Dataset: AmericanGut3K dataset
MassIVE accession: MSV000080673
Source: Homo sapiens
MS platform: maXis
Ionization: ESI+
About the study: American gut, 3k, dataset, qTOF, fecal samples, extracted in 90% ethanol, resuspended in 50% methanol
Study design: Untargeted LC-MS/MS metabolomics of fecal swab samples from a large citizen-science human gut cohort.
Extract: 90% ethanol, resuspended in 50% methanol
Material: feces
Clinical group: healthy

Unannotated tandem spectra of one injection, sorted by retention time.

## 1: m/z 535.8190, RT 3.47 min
87.048:25
89.060:100
90.063:17
133.086:82
134.089:17
166.088:55
177.110:43
178.123:13
188.100:13
189.047:11
208.056:15
210.112:16
232.128:48
254.148:39
276.157:19
298.169:17
375.195:12
413.485:13
425.035:11
429.144:11
434.954:11
506.289:11
516.267:12
516.812:11
516.865:13
519.263:13
524.827:30
525.287:16
525.327:16
527.307:100
527.805:25
529.314:12

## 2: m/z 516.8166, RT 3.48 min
80.055:12
87.043:15
89.060:73
90.061:5
102.069:14
117.091:5
124.081:16
131.069:8
133.086:100
134.090:4
146.091:4
149.175:4
155.101:20
166.092:5
168.109:5
177.112:34
190.121:3
193.049:9
199.124:14
200.131:4
210.114:4
214.987:3
219.123:4
221.136:9
232.136:6
235.114:4
237.149:3
243.152:6
265.170:6
287.167:3
471.449:4

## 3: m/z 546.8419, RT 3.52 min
81.059:5
87.041:8
89.059:100
124.084:11
131.069:8
133.086:75
134.088:13
144.077:21
146.095:6
155.094:6
161.121:5
166.091:29
177.112:31
178.115:10
184.017:4
188.107:10
199.125:15
210.115:16
221.140:17
228.136:6
232.130:17
243.150:8
251.151:5
254.144:14
265.159:5
283.185:6
297.170:6
298.169:8
310.198:5
353.223:4
513.610:7
516.284:6
525.324:10
539.330:6
544.308:5
545.286:41

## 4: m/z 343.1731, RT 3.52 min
81.073:5
107.045:7
133.087:6
145.019:9
165.071:5
178.007:7
183.139:15
191.001:9
218.960:6
221.094:5
232.923:5
243.984:6
245.103:6
304.988:7
327.152:7
341.251:13
343.174:100

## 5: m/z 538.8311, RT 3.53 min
80.054:10
87.039:4
89.060:57
102.067:7
103.038:11
105.067:4
124.078:6
131.069:4
133.085:100
134.090:6
144.077:6
146.093:7
147.064:9
155.099:6
171.109:5
177.086:7
177.112:63
186.125:8
194.996:9
197.078:5
199.126:29
200.125:4
203.044:5
221.138:19
222.150:7
243.150:14
265.167:7
277.154:4
342.196:4
397.248:5
443.073:5
468.249:4
516.814:4
527.518:6
534.594:5
537.289:10

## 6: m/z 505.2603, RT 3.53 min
133.086:17
135.118:10
145.018:9
172.014:10
177.116:9
180.987:9
181.055:10
193.016:7
201.112:9
239.061:7
243.072:14
244.151:7
255.086:17
267.103:11
276.176:7
283.119:8
303.128:8
306.110:9
309.145:12
360.156:9
375.122:7
385.014:9
385.097:8
392.680:7
395.102:9
403.085:9
424.048:8
431.151:7
435.338:9
465.934:8
485.174:7
487.168:31
488.183:15
489.184:8
503.293:7
505.263:100

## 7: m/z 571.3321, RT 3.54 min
87.040:12
89.059:88
113.061:7
133.085:100
134.091:7
144.078:31
166.091:26
175.098:13
177.111:74
188.103:51
199.126:10
210.117:35
221.137:29
222.148:6
230.149:8
232.129:20
243.159:7
254.142:15
265.164:18
276.155:21
288.181:7
295.682:6
298.167:11
309.189:6
534.288:7
538.330:10
560.838:7
567.802:16
568.294:14
568.847:6
569.315:10
569.355:9
571.340:6

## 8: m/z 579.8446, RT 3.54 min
77.058:18
89.060:83
102.068:17
133.085:100
144.075:46
166.089:19
177.112:45
188.105:35
193.049:18
194.050:19
210.115:16
221.140:80
232.127:30
237.075:20
254.140:24
276.165:27
278.070:17
287.154:21
298.169:25
393.212:17
468.740:16
560.847:30
567.301:18
568.848:28
569.357:20
571.105:18
571.332:51
571.830:83
572.343:25
573.347:17
577.321:18
577.368:20
577.864:22

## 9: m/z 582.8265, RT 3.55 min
89.060:15
133.086:31
134.088:5
177.111:7
188.102:9
193.051:13
200.113:4
210.121:9
221.137:5
254.146:14
266.160:4
276.160:7
277.095:4
281.100:3
286.990:3
293.735:3
331.171:5
342.204:3
413.219:3
525.297:5
547.295:3
563.637:3
571.339:15
571.832:11
572.339:10
572.844:3
573.273:3
579.298:5
579.838:24
580.350:17
580.843:11
582.826:100

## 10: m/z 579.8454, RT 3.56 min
89.060:100
124.088:10
131.067:15
133.085:60
155.097:11
166.094:15
177.113:33
188.104:27
189.044:12
199.130:12
210.116:11
221.139:36
227.929:11
254.144:18
255.148:11
265.170:11
276.158:11
298.158:10
435.220:13
506.311:10
534.771:10
560.842:13
568.859:14
569.360:13
571.332:56
571.792:12
571.833:41
576.312:12
577.235:11
579.845:75

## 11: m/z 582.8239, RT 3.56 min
80.056:7
81.072:3
89.059:22
97.065:3
133.085:23
144.079:14
147.068:3
155.096:3
166.093:10
177.112:18
190.121:3
210.116:12
221.134:10
232.130:6
254.147:8
265.158:8
276.155:5
284.112:4
299.166:3
327.227:3
419.229:4
445.992:3
452.768:3
467.108:5
471.793:3
571.339:10
571.856:11
579.314:4
579.843:23
580.176:4
580.327:7
580.850:12
582.825:100

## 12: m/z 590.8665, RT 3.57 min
89.060:81
91.065:10
102.066:13
109.063:6
124.082:11
133.085:100
151.067:6
165.106:7
166.091:14
177.111:44
187.153:7
199.126:21
221.137:30
230.160:10
232.128:46
243.140:8
254.150:9
265.165:9
276.152:8
283.183:9
298.169:6
317.702:7
327.199:8
514.264:7
537.115:9
557.329:7
582.350:7
587.815:9
589.318:49
590.860:16

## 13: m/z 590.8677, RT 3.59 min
89.060:100
102.068:27
103.032:9
117.090:13
124.082:9
133.084:39
155.102:9
166.086:10
175.096:13
177.112:58
188.106:8
210.110:9
219.131:12
221.140:31
232.126:49
243.152:12
245.141:8
253.912:9
257.103:10
265.166:16
276.151:18
296.199:10
360.192:8
364.705:8
435.220:14
448.271:8
488.964:8
541.078:9
547.332:14
555.221:10
571.232:8
582.859:11
589.310:66

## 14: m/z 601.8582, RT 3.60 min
80.053:10
89.060:76
90.063:10
106.964:6
124.081:37
131.073:8
133.086:100
134.086:11
143.076:7
147.064:8
168.107:8
175.104:8
177.110:49
188.041:9
188.107:11
210.117:8
213.015:7
221.139:33
226.114:7
232.129:16
244.093:7
263.151:8
265.166:9
283.169:11
287.168:6
298.170:7
377.128:7
522.290:7
582.354:10
590.748:8
593.081:7
593.346:16
593.853:12
599.031:7
599.292:9
601.859:39

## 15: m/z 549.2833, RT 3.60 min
103.037:4
126.943:5
133.088:8
144.060:5
158.006:4
167.031:4
167.107:5
175.096:6
184.120:5
191.083:6
193.011:4
210.111:6
211.061:6
211.902:5
218.781:5
227.058:4
248.906:5
360.444:5
360.665:5
372.166:5
375.221:7
396.964:5
403.983:4
455.176:4
471.185:5
471.290:5
479.138:5
480.158:4
487.152:4
502.030:6
504.804:5
520.044:6
546.304:4
546.638:7
547.331:5
549.287:100

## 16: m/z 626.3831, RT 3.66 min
89.060:14
102.067:4
133.086:19
134.089:3
175.100:4
177.111:12
178.117:4
199.125:7
221.136:10
243.151:5
245.937:6
246.927:4
265.163:8
269.937:3
290.929:8
309.947:5
310.961:4
331.960:5
374.974:4
393.968:3
394.985:5
476.999:4
541.003:5
622.029:5
622.850:4
623.032:100
624.037:36

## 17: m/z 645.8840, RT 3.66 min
80.055:10
89.059:87
90.065:11
102.068:26
131.073:18
133.085:78
134.095:10
144.082:24
155.100:21
166.088:11
173.083:10
177.114:45
199.127:22
221.133:35
226.077:17
235.011:12
243.153:23
276.158:14
309.191:27
319.677:11
327.676:11
375.166:10
386.165:11
395.235:12
430.250:11
435.248:10
604.377:13
634.894:18
637.370:16
637.884:24
643.169:11
643.413:24
643.904:26
644.007:37
644.063:10
645.879:100

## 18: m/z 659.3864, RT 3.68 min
80.055:32
87.046:18
89.060:100
102.066:16
131.067:25
133.087:86
144.077:19
159.108:10
175.099:11
177.109:35
193.125:10
210.119:18
211.125:11
221.141:12
230.155:11
232.124:27
252.168:12
263.150:10
266.109:10
286.026:10
298.168:24
320.116:10
339.711:12
349.181:10
440.280:10
525.284:11
581.456:10
594.358:10
595.031:10
655.870:14
656.339:16
656.898:16
657.366:14
657.665:10

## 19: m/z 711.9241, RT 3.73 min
81.034:16
89.059:37
93.019:15
93.073:17
107.094:22
131.068:17
133.085:41
143.090:16
144.077:47
157.087:14
166.091:14
177.105:39
179.096:14
185.131:19
193.048:22
210.115:14
255.178:22
274.181:14
341.067:15
401.046:17
419.220:14
421.749:15
430.234:18
528.309:15
557.254:15
569.083:15
584.656:15
692.436:18
700.913:26
700.975:16
701.450:14
703.413:36
709.479:16
709.966:37
710.417:15
711.925:100

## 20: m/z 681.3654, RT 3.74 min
80.055:5
95.050:5
103.039:6
104.042:3
117.068:4
127.078:4
131.069:4
133.084:4
135.082:5
144.079:5
145.088:5
181.122:4
185.041:4
185.148:5
193.128:3
201.115:5
203.119:5
242.859:4
243.142:5
264.165:4
281.018:4
339.139:4
385.888:4
393.236:6
402.947:5
413.920:4
414.176:6
576.314:4
592.358:5
609.083:6
619.171:4
660.026:6
678.407:4
678.867:4
679.359:5
681.365:100

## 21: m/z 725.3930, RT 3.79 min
89.059:9
133.100:12
144.029:8
155.100:5
158.902:5
163.080:5
188.107:8
202.115:5
221.140:6
232.134:8
233.021:7
248.212:6
290.084:6
359.225:5
391.020:5
406.049:8
426.965:7
427.161:6
447.663:5
467.800:5
500.736:10
518.596:5
537.170:5
602.787:5
609.396:7
617.088:5
622.019:6
624.093:5
625.826:5
645.411:6
653.933:8
679.424:9
680.401:5
722.489:5
723.388:10
725.395:100

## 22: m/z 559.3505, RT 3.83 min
89.059:5
125.096:3
133.089:5
197.119:3
215.128:100
216.131:13
259.154:14
260.158:4
303.179:15
347.207:5
391.228:4
523.315:12
524.311:8
541.323:14
542.333:5
559.354:13

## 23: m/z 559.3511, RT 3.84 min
89.060:8
133.086:7
177.111:4
197.118:4
215.128:100
216.133:14
259.154:8
303.180:5
347.197:3
523.310:21
524.313:8
541.325:16
542.325:9
557.315:9
557.647:4
559.352:8

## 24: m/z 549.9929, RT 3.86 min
89.060:83
102.068:39
114.060:7
124.078:28
133.085:86
144.078:7
144.876:12
146.094:20
155.097:22
157.079:8
160.104:7
161.118:8
166.090:15
168.111:10
177.113:100
188.100:21
189.040:7
190.051:9
190.119:15
195.115:7
199.124:20
200.130:10
210.117:9
219.125:11
221.139:42
243.152:8
253.027:9
265.166:12
280.164:8
350.937:7
392.861:7
399.964:8
477.115:8
479.722:10
543.784:9
548.297:12

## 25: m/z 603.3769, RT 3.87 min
89.060:5
125.097:3
133.084:8
197.117:5
215.127:100
216.131:12
241.143:4
259.153:21
303.179:16
304.184:5
347.206:4
419.230:4
567.340:9
568.333:4
585.346:15
586.354:4
603.377:18

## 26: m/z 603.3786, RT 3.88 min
89.059:5
125.097:4
133.087:5
189.113:4
197.120:6
215.127:100
216.130:18
259.154:21
260.155:3
303.181:16
567.337:8
568.340:5
585.351:16
586.350:5
603.378:19

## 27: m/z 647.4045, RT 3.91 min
89.059:7
125.096:3
133.088:11
177.110:3
197.117:5
215.128:100
216.130:14
259.153:14
303.179:11
347.208:6
463.251:3
611.363:8
612.367:5
629.373:12
630.372:4
647.405:17

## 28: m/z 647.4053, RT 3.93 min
89.059:6
133.085:10
215.128:100
216.132:17
241.142:6
259.151:19
303.180:13
347.207:10
391.232:4
567.341:5
611.362:7
612.375:3
629.375:12
630.378:4
647.400:20

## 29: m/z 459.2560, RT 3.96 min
83.048:4
89.057:4
115.074:3
124.081:6
133.081:3
155.098:3
168.113:3
173.120:3
177.113:5
179.094:4
186.119:4
193.043:3
199.131:4
199.153:3
227.147:6
240.098:3
241.081:4
283.118:13
311.152:9
335.181:3
355.030:3
360.119:3
375.107:3
378.146:3
383.216:3
388.661:3
393.125:5
393.182:3
395.103:3
419.045:2
435.171:2
436.753:3
437.908:3
445.238:3
457.269:5
459.256:100

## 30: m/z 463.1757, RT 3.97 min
93.028:7
100.095:7
105.071:8
119.087:7
133.085:14
139.113:7
155.097:7
156.101:7
169.091:8
199.133:35
213.083:8
216.050:8
231.145:7
238.175:8
252.125:8
283.121:29
285.116:7
285.145:15
299.109:17
311.146:42
312.156:10
335.244:18
336.239:8
369.010:8
410.277:11
418.172:11
426.321:10
428.281:9
435.180:11
436.188:8
437.168:7
446.292:12
447.279:8
460.258:34
461.263:28
463.178:100
